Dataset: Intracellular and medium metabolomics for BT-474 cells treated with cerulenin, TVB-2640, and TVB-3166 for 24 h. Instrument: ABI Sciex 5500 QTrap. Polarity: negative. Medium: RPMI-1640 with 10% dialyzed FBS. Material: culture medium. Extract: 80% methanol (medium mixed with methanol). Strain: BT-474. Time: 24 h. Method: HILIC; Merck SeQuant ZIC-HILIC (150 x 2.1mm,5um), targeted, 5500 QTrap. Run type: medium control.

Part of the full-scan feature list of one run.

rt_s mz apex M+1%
82 253.217 2.6e4 -
82 269.249 2.2e4 -
83 227.202 7.3e3 -
86 93.035 4.2e3 -
91 78.960 6.6e2 -
93 78.960 6.2e2 -
105 93.035 2.4e6 -
105 195.045 1.4e6 -
118 78.960 2.1e2 -
144 78.960 1.6e2 -
152 88.052 3.0e4 -
157 87.009 7.0e2 -
163 73.030 9.6e4 -
164 78.960 2.1e2 -
193 71.014 5.2e3 -
195 87.009 3.7e3 -
203 78.960 2.5e2 -
217 78.960 1.2e2 -
229 78.960 4.7e2 -
230 147.045 9.9e5 -
232 44.998 1.1e6 -
236 78.960 7.0e2 -
237 78.960 5.3e2 -
239 78.960 5.3e2 -
247 78.960 4.1e2 -
248 78.960 8.3e1 -
249 78.960 1.2e2 -
254 78.960 2.4e2 -
263 78.960 1.6e2 -
272 78.960 3.5e2 -
275 408.011 2.4e2 -
277 78.960 3.0e2 -
283 78.960 1.1e3 -
290 78.960 7.6e2 -
291 408.011 2.3e2 -
294 78.960 7.0e2 -
295 78.960 5.9e2 -
310 78.960 4.0e2 -
316 78.960 3.8e2 -
319 78.960 4.8e2 -
322 78.960 7.7e2 -
327 78.960 7.7e2 -
333 408.011 2.0e2 -
334 79.957 1.1e4 -
342 78.960 4.1e2 -
347 408.011 1.9e2 -
354 78.960 5.8e2 -
360 78.960 4.8e2 -
362 128.035 1.4e3 -
366 102.056 4.6e3 -
372 88.040 1.8e4 -
376 78.960 4.8e2 -
378 88.040 3.4e4 -
380 88.040 5.4e4 -
380 78.960 7.0e2 -
384 78.960 6.7e2 -
386 102.056 8.0e6 -
386 128.035 2.2e6 -
387 79.957 6.3e4 -
395 78.960 6.0e2 -
397 115.004 1.0e6 -
397 88.040 4.2e6 -
399 88.040 4.5e6 -
400 71.014 1.0e5 -
404 87.009 4.6e3 -
415 73.033 3.7e4 -
418 99.009 7.2e3 -
437 74.007 8.9e5 -
438 115.004 1.3e4 -
439 120.012 3.0e6 -
457 115.004 6.3e4 -
457 71.014 2.0e4 -
460 111.009 3.0e4 -
461 173.009 3.8e3 -
483 78.960 1.3e3 -
517 115.004 6.4e3 -
519 111.009 2.6e4 -
519 173.009 3.3e3 -
525 78.960 6.5e2 -
550 78.960 6.5e2 -
772 131.083 3.7e6 -
772 156.078 2.4e5 -
